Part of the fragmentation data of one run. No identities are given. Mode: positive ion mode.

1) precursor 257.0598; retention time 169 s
135.103   10 | 141.085   18 | 143.068   9 | 144.959   11 |
171.147   17 | 175.053   9 | 193.027   11 | 197.032   11 |
199.045   17 | 209.069   14 | 210.191   27 | 213.116   100 |
215.272   12 | 219.179   35 | 227.060   18 | 236.034   35 |
237.108   92 | 238.100   12 | 239.036   13 | 239.212   16 |
247.084   12 | 254.896   14

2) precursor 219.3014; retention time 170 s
110.992   33 | 121.138   55 | 129.053   34 | 161.048   73 |
170.980   42 | 172.978   49 | 175.055   34 | 176.958   43 |
181.022   45 | 189.113   54 | 191.040   99 | 201.119   100 |
207.991   31 | 210.023   48

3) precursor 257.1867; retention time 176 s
101.138   9 | 123.025   10 | 135.076   25 | 157.053   14 |
158.022   12 | 183.107   12 | 191.209   10 | 195.156   22 |
212.065   16 | 213.074   100 | 214.159   14 | 217.054   15 |
236.012   21 | 236.198   11 | 237.090   86 | 238.099   20 |
238.803   15 | 238.987   19 | 239.144   18 | 245.018   9 |
246.991   14

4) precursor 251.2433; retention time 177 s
111.066   17 | 136.107   18 | 139.063   37 | 141.095   54 |
167.100   26 | 169.099   33 | 173.114   24 | 175.051   43 |
177.096   47 | 179.218   18 | 189.116   19 | 191.030   33 |
203.112   19 | 205.044   100 | 209.124   74 | 215.117   34 |
219.085   71 | 221.007   18 | 231.027   38 | 232.074   84 |
233.087   90 | 236.025   68

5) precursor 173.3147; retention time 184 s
113.084   20 | 127.003   25 | 129.991   22 | 131.150   100 |
148.915   20 | 156.961   21

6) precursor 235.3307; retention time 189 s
131.168   14 | 133.127   6 | 139.107   13 | 141.121   9 |
147.124   34 | 151.125   7 | 157.128   29 | 159.106   100 |
161.102   15 | 165.049   8 | 173.172   7 | 175.093   49 |
176.095   36 | 179.074   10 | 185.074   42 | 189.103   66 |
191.117   76 | 193.079   16 | 203.107   58 | 207.143   42 |
217.071   22 | 218.985   9

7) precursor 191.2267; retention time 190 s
154.976   10 | 161.834   7 | 172.150   11 | 173.029   100 |
181.116   4 | 181.803   7 | 188.930   15

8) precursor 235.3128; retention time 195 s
105.104   10 | 119.093   11 | 131.107   15 | 133.139   14 |
139.054   11 | 142.085   9 | 147.135   34 | 151.001   12 |
157.098   42 | 159.131   93 | 161.098   19 | 165.172   9 |
175.095   83 | 176.137   41 | 179.097   16 | 185.068   44 |
189.101   100 | 191.147   83 | 193.056   17 | 203.096   61 |
207.113   38 | 217.073   26

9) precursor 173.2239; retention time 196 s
125.116   30 | 127.898   17 | 130.929   44 | 148.961   32 |
153.098   100 | 154.052   62 | 157.002   60 | 164.116   24

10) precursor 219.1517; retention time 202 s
120.071   84 | 133.031   20 | 140.922   21 | 159.166   22 |
171.016   18 | 177.077   38 | 177.881   24 | 191.009   100 |
193.960   26 | 198.912   34 | 199.245   17 | 200.079   24 |
201.058   50 | 202.984   23 | 205.928   18

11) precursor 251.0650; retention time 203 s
111.096   25 | 139.117   51 | 141.070   52 | 149.089   14 |
161.065   21 | 173.031   21 | 175.104   28 | 176.113   21 |
177.056   45 | 181.084   24 | 189.107   14 | 205.019   36 |
207.087   32 | 208.070   16 | 209.055   60 | 215.005   36 |
219.080   48 | 220.991   15 | 231.152   44 | 232.100   60 |
233.065   100 | 236.033   41

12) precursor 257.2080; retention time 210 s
105.108   13 | 128.053   12 | 153.084   11 | 173.083   12 |
191.183   8 | 191.927   9 | 199.032   8 | 200.203   10 |
201.091   27 | 210.065   11 | 211.035   21 | 213.117   66 |
214.078   15 | 219.123   24 | 228.834   12 | 236.038   30 |
237.153   100 | 238.068   16 | 238.994   25 | 240.072   16 |
241.829   23 | 249.272   9

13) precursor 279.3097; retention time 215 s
121.091   47 | 163.075   16 | 177.077   16 | 180.042   14 |
181.078   15 | 199.068   16 | 204.017   24 | 208.101   100 |
209.031   16 | 218.087   15 | 218.952   86 | 219.995   46 |
236.991   13 | 247.078   31 | 248.761   16 | 259.101   43 |
260.086   35 | 261.088   25 | 261.887   18 | 263.178   23 |
263.988   21 | 271.033   16

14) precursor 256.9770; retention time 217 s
102.122   21 | 145.959   21 | 149.964   21 | 168.171   18 |
191.174   21 | 192.960   17 | 196.045   49 | 207.038   32 |
209.031   28 | 211.073   48 | 213.066   83 | 214.033   17 |
218.988   33 | 219.231   27 | 221.019   20 | 228.920   31 |
233.859   29 | 236.018   59 | 237.163   100 | 238.039   74 |
239.087   50 | 249.305   25

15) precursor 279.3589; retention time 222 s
135.161   30 | 149.074   40 | 163.100   19 | 166.064   28 |
167.078   30 | 172.969   17 | 175.112   23 | 177.072   33 |
191.095   16 | 208.082   68 | 208.241   16 | 219.049   100 |
220.006   29 | 221.036   18 | 232.122   18 | 236.847   16 |
243.164   21 | 251.906   20 | 259.038   23 | 260.049   70 |
262.044   25 | 269.065   21

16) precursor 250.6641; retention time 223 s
101.120   12 | 111.084   12 | 141.024   15 | 159.077   69 |
161.101   33 | 175.065   14 | 177.019   16 | 187.088   69 |
189.018   50 | 193.044   12 | 204.062   46 | 205.061   30 |
206.042   13 | 209.110   26 | 218.997   37 | 221.015   40 |
226.905   13 | 231.018   61 | 232.073   65 | 233.088   56 |
235.997   22 | 240.043   100

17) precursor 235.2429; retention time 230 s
119.105   16 | 131.130   20 | 139.102   13 | 144.105   10 |
147.153   27 | 151.089   17 | 157.079   51 | 159.092   100 |
161.042   12 | 165.119   17 | 174.121   13 | 175.082   77 |
176.100   29 | 179.061   15 | 185.133   60 | 189.087   93 |
191.113   96 | 193.049   26 | 203.076   64 | 205.054   12 |
207.135   36 | 217.086   26

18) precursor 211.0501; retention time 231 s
112.991   27 | 119.087   15 | 133.154   20 | 141.114   26 |
147.147   13 | 151.022   16 | 155.202   13 | 165.088   39 |
166.147   17 | 167.028   17 | 183.103   100 | 191.061   65 |
191.979   54 | 192.196   13 | 193.047   38 | 208.241   19

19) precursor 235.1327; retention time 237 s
105.138   9 | 119.138   10 | 131.078   32 | 139.065   11 |
141.047   11 | 144.149   13 | 147.130   40 | 151.104   16 |
157.061   44 | 159.097   100 | 161.103   19 | 165.064   8 |
175.108   66 | 176.143   48 | 179.096   21 | 185.034   38 |
189.139   96 | 191.132   88 | 193.075   21 | 203.082   56 |
207.126   32 | 217.106   21

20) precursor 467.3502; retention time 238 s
233.082   100 | 234.055   30 | 235.089   7 | 236.009   11

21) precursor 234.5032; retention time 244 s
117.022   5 | 131.135   9 | 143.053   10 | 151.040   8 |
157.178   6 | 157.928   9 | 159.190   6 | 174.000   8 |
186.053   7 | 187.243   7 | 189.060   9 | 189.923   11 |
191.047   100 | 192.012   7 | 194.178   7 | 203.897   6 |
205.047   12 | 215.036   26 | 216.041   11 | 216.260   5 |
218.803   8 | 219.024   29

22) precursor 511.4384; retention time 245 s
317.102   37 | 368.149   23 | 381.014   31 | 405.189   20 |
423.141   30 | 424.288   20 | 449.203   48 | 453.193   31 |
454.084   62 | 455.096   29 | 467.176   100 | 473.047   21 |
473.866   47 | 474.694   30 | 478.541   41 | 480.136   54 |
486.533   25 | 492.240   46 | 492.933   52 | 494.070   23 |
495.174   89 | 497.741   48

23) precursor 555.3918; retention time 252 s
230.026   38 | 287.258   21 | 321.370   29 | 360.991   16 |
405.162   29 | 421.049   35 | 449.112   30 | 456.218   24 |
464.121   18 | 467.272   36 | 491.240   40 | 493.291   44 |
511.233   100 | 512.236   45 | 523.541   27 | 524.273   33 |
524.991   23 | 527.428   45 | 536.084   24 | 536.331   53 |
537.125   18 | 539.143   29

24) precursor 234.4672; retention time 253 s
131.072   22 | 141.025   21 | 147.152   27 | 157.115   21 |
173.039   42 | 174.097   19 | 177.057   40 | 177.216   16 |
187.058   44 | 189.918   55 | 191.014   100 | 197.174   16 |
198.116   19 | 200.116   31 | 202.248   20 | 203.186   17 |
204.019   26 | 205.153   49 | 206.109   27 | 214.987   79 |
216.099   48 | 219.082   21

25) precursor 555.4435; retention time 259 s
425.135   42 | 482.212   29 | 483.108   34 | 484.020   33 |
489.022   42 | 491.209   32 | 492.466   30 | 493.228   40 |
510.075   39 | 511.141   100 | 517.799   44 | 518.199   43 |
519.095   36 | 520.141   41 | 521.957   58 | 536.803   73 |
537.154   54 | 537.829   96 | 538.082   36 | 538.430   34 |
539.099   43 | 544.460   43

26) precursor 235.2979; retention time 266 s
117.124   8 | 119.096   16 | 131.148   20 | 133.097   11 |
144.138   10 | 147.104   42 | 149.036   7 | 151.052   14 |
157.111   40 | 159.128   100 | 161.141   13 | 175.089   75 |
176.135   37 | 177.025   9 | 179.054   20 | 185.114   47 |
189.136   79 | 191.111   72 | 193.070   32 | 203.096   65 |
207.099   39 | 217.105   28

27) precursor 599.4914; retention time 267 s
346.172   27 | 435.983   25 | 439.058   33 | 453.076   27 |
478.086   33 | 493.054   25 | 511.282   31 | 537.208   53 |
552.013   37 | 552.929   28 | 555.177   100 | 559.963   38 |
560.209   28 | 561.966   34 | 562.232   30 | 562.936   24 |
563.983   31 | 567.069   52 | 580.090   54 | 581.071   58 |
583.102   30 | 589.984   30

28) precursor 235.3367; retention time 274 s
117.132   14 | 119.096   21 | 131.101   18 | 133.095   9 |
144.108   12 | 147.125   27 | 151.057   13 | 157.114   31 |
159.130   100 | 161.089   12 | 175.086   42 | 176.121   38 |
177.026   10 | 179.084   9 | 185.082   30 | 189.145   88 |
191.103   80 | 193.118   29 | 202.100   10 | 203.087   71 |
207.135   22 | 217.137   34

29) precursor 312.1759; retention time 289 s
117.090   18 | 137.090   7 | 143.080   12 | 145.037   100 |
146.048   7 | 162.032   15 | 175.128   7 | 176.104   9 |
177.052   60 | 178.074   7 | 188.034   28 | 192.079   12 |
218.070   26 | 219.019   6 | 235.039   5 | 237.125   5 |
267.117   4 | 268.033   6 | 280.045   6 | 293.938   4 |
295.023   5 | 297.042   5

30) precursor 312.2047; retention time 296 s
117.085   11 | 143.008   10 | 145.062   59 | 162.065   14 |
175.035   15 | 177.043   100 | 182.064   28 | 188.022   23 |
192.107   14 | 193.096   10 | 202.977   14 | 218.031   21 |
223.016   10 | 229.071   10 | 235.069   10 | 267.083   23 |
269.034   16 | 292.106   71 | 293.091   45 | 293.254   11 |
294.140   21 | 297.016   9

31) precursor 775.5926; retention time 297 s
519.098   39 | 521.060   46 | 618.397   54 | 640.088   47 |
653.988   48 | 710.781   40 | 711.222   44 | 712.327   53 |
727.007   47 | 727.923   65 | 730.033   99 | 733.370   44 |
735.906   45 | 737.698   70 | 738.133   48 | 738.687   40 |
739.059   90 | 741.808   41 | 755.165   100 | 756.104   83 |
756.427   57 | 757.893   43

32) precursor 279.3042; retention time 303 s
219.025   49 | 243.010   6 | 246.973   12 | 251.925   5 |
261.015   100 | 261.998   7

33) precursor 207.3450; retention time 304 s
105.000   57 | 147.115   66 | 163.053   52 | 189.170   54 |
190.865   100 | 204.204   65

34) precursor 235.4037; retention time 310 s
119.153   13 | 131.097   19 | 133.104   17 | 139.078   14 |
144.084   8 | 147.101   28 | 149.148   6 | 151.060   20 |
157.094   40 | 159.113   95 | 161.101   26 | 175.103   74 |
176.065   38 | 179.179   13 | 185.061   41 | 189.095   100 |
191.125   68 | 193.099   18 | 203.096   61 | 207.068   16 |
215.107   9 | 217.133   36

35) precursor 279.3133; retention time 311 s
113.044   13 | 135.135   14 | 145.115   14 | 160.013   28 |
163.063   18 | 177.094   13 | 178.045   28 | 191.173   13 |
203.110   16 | 207.987   48 | 209.106   20 | 219.052   89 |
220.095   13 | 234.936   13 | 241.053   26 | 246.951   17 |
249.983   13 | 251.972   22 | 259.125   34 | 261.014   100 |
262.129   15 | 269.202   16

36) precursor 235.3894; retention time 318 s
105.130   11 | 119.134   15 | 123.129   8 | 131.104   22 |
133.128   11 | 139.042   8 | 147.116   43 | 151.094   12 |
157.098   42 | 159.087   100 | 161.110   19 | 175.096   69 |
176.094   33 | 179.057   15 | 185.081   46 | 189.098   80 |
191.124   88 | 193.070   26 | 202.110   8 | 203.071   68 |
207.079   27 | 217.100   30

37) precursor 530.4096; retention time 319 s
229.142   100 | 230.157   6 | 274.165   8 | 302.143   29 |
303.163   4 | 371.210   5 | 376.179   45 | 377.196   7 |
397.073   4 | 399.162   7 | 432.085   6 | 484.172   5 |
491.155   6 | 494.041   4 | 509.257   5 | 511.044   5 |
511.243   4 | 512.181   10 | 512.571   6 | 513.047   8 |
513.415   4 | 520.282   5

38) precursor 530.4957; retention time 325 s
221.098   20 | 229.090   100 | 276.169   26 | 302.078   27 |
376.167   39 | 485.997   17 | 492.071   17 | 493.004   19 |
494.031   36 | 495.113   50 | 495.928   17 | 509.555   17 |
510.743   18 | 511.137   41 | 511.534   26 | 512.076   51 |
512.598   16 | 513.105   73 | 514.052   25 | 514.555   21 |
521.185   17 | 523.724   20

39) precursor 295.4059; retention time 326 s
151.085   17 | 167.005   28 | 169.062   18 | 203.175   14 |
210.072   19 | 220.142   12 | 223.070   12 | 233.116   15 |
235.219   15 | 236.018   47 | 237.065   23 | 239.215   20 |
241.000   15 | 249.085   13 | 258.318   11 | 275.101   83 |
276.115   80 | 277.111   100 | 278.179   41 | 282.147   12 |
283.991   11 | 287.097   17

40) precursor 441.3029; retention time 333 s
129.068   7 | 214.088   50 | 215.106   13 | 232.115   5 |
330.198   5 | 396.084   5 | 422.122   9 | 423.207   10 |
424.195   100 | 425.212   50 | 432.166   5

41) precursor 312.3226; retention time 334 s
119.120   13 | 135.999   12 | 137.111   27 | 145.043   98 |
146.055   29 | 175.099   13 | 176.091   15 | 177.018   100 |
188.038   55 | 192.056   12 | 192.218   14 | 218.033   36 |
221.135   17 | 229.948   15 | 267.042   22 | 269.126   15 |
289.086   14 | 293.041   24 | 293.258   19 | 294.070   29 |
295.024   37 | 295.852   12

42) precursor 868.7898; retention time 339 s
378.358   4 | 396.314   5 | 414.350   10 | 722.386   35 |
723.427   14 | 724.395   16 | 850.471   100 | 851.448   51 |
852.480   13 | 866.462   13

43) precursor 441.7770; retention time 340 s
205.051   6 | 214.030   9 | 306.897   6 | 309.026   7 |
311.109   8 | 315.159   10 | 326.174   6 | 379.117   7 |
380.094   6 | 381.136   7 | 391.005   8 | 395.054   9 |
399.372   7 | 403.101   7 | 403.977   8 | 413.149   7 |
422.142   15 | 423.216   9 | 424.155   36 | 425.230   100 |
432.086   8 | 433.216   6

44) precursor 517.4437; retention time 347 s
177.079   15 | 222.041   21 | 301.156   13 | 354.241   10 |
367.058   17 | 414.307   9 | 422.334   12 | 423.178   12 |
427.053   11 | 429.978   12 | 443.966   10 | 449.084   9 |
453.178   24 | 457.139   100 | 459.145   10 | 465.303   14 |
471.958   20 | 473.042   10 | 481.445   14 | 485.804   10 |
486.524   26 | 487.555   30

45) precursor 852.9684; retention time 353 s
398.317   27 | 399.295   7 | 706.416   100 | 707.433   46 |
708.399   13

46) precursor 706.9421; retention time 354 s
398.323   31 | 399.339   10 | 560.317   100 | 560.472   9 |
561.345   42 | 562.390   6

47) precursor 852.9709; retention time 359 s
398.318   24 | 399.293   7 | 706.431   100 | 707.378   50 |
708.336   11

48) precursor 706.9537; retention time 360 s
398.295   49 | 399.368   16 | 560.335   100 | 561.304   39 |
562.344   4

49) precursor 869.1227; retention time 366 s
380.318   5 | 398.307   34 | 399.350   9 | 560.334   7 |
706.444   100 | 707.410   46 | 708.441   10 | 722.458   83 |
723.424   30 | 724.445   8 | 850.479   4 | 864.413   7 |
866.474   16

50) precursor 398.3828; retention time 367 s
263.980   21 | 307.176   20 | 310.133   34 | 311.209   28 |
323.072   46 | 327.089   28 | 335.126   20 | 337.018   32 |
338.089   27 | 339.065   60 | 340.095   25 | 351.184   22 |
353.079   19 | 360.231   24 | 361.062   21 | 363.116   21 |
379.161   100 | 380.140   44 | 381.134   34 | 383.104   21 |
388.198   25 | 396.439   26

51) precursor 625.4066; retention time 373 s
364.177   6 | 460.135   9 | 462.229   14 | 488.115   100 |
489.113   30 | 490.102   5 | 592.230   4

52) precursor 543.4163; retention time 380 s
178.105   11 | 296.107   100 | 297.090   15 | 370.146   8 |
388.127   10 | 514.999   5

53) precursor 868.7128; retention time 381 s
382.372   8 | 398.343   12 | 412.388   9 | 706.339   18 |
707.422   9 | 720.439   16 | 721.355   17 | 721.580   9 |
722.437   57 | 723.316   15 | 776.988   8 | 788.053   7 |
795.345   7 | 805.225   8 | 820.094   7 | 836.437   39 |
837.412   13 | 839.444   7 | 849.175   9 | 850.490   79 |
851.478   55 | 866.513   100

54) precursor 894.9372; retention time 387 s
602.438   4 | 672.436   5 | 748.473   100 | 749.431   51 |
750.439   11 | 834.500   10

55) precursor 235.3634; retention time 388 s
105.115   11 | 117.061   10 | 119.082   12 | 131.090   29 |
133.083   13 | 139.074   11 | 147.130   35 | 149.163   10 |
151.091   9 | 157.106   33 | 159.124   100 | 161.074   12 |
175.112   70 | 176.075   28 | 185.057   46 | 187.953   11 |
189.093   61 | 191.095   66 | 193.111   20 | 203.098   76 |
207.096   27 | 217.115   30

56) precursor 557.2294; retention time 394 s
496.993   7 | 525.012   100 | 526.001   84 | 526.979   25 |
527.973   5 | 529.010   11 | 539.004   50 | 539.969   10 |
541.948   98 | 542.946   30 | 543.948   10

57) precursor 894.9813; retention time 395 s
380.341   6 | 398.333   5 | 602.348   5 | 640.971   5 |
704.486   7 | 706.400   27 | 707.461   15 | 748.432   100 |
749.425   62 | 750.442   16 | 829.995   4 | 834.165   5 |
834.498   10 | 849.893   4 | 855.972   5 | 856.992   5 |
857.920   4 | 861.008   7 | 864.009   4 | 875.159   6 |
876.025   7

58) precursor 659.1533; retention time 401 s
308.965   22 | 309.953   5 | 340.975   100 | 342.043   14

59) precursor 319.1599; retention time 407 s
219.032   11 | 286.965   100 | 287.984   12 | 304.919   11

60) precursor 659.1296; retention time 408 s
308.956   13 | 340.989   100 | 342.010   15 | 489.154   15 |
595.077   13 | 597.190   12 | 611.097   11 | 612.997   34 |
620.911   11 | 621.150   10 | 622.016   11 | 624.197   19 |
624.959   36 | 626.019   21 | 627.080   11 | 630.060   10 |
639.094   58 | 640.176   36 | 640.962   22 | 642.333   14 |
643.029   10 | 657.242   26

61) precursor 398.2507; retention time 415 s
159.137   36 | 183.133   33 | 222.216   54 | 243.147   31 |
311.006   35 | 323.138   46 | 327.216   66 | 328.340   68 |
329.029   76 | 330.018   58 | 353.168   31 | 354.114   53 |
361.061   34 | 366.053   49 | 374.900   28 | 379.135   100 |
380.325   30 | 380.953   70 | 381.163   54 | 382.169   68 |
383.317   52 | 396.329   44

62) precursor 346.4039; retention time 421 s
256.275   12 | 292.318   13 | 293.277   5 | 298.319   7 |
310.321   100 | 311.302   23 | 326.328   5 | 328.317   97 |
329.291   21

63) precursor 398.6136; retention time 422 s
159.137   14 | 160.067   11 | 171.069   11 | 223.197   14 |
249.196   15 | 253.215   11 | 271.211   11 | 273.034   11 |
289.124   15 | 304.061   13 | 310.106   13 | 327.343   13 |
329.048   22 | 337.112   16 | 351.296   26 | 352.159   20 |
353.183   27 | 379.244   100 | 380.259   43 | 381.116   45 |
382.224   63 | 387.428   13

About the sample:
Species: Fungi
Acquired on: amaZon X
Study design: Crude extracts of many fungal strains isolated from plant root endosphere were profiled by UPLC-ESI-MS/MS for chemotaxonomy. Each run is a different strain in pure culture.
Preparation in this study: Crude extracts of fungal strains in pure culture analysed by UPLC-ESI-MS/MS on an amaZon X ion trap.
This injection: material: crude extract of pure fungal culture; setting: root endosphere isolate; method: UPLC-ESI-MS/MS, amaZon X
Dataset: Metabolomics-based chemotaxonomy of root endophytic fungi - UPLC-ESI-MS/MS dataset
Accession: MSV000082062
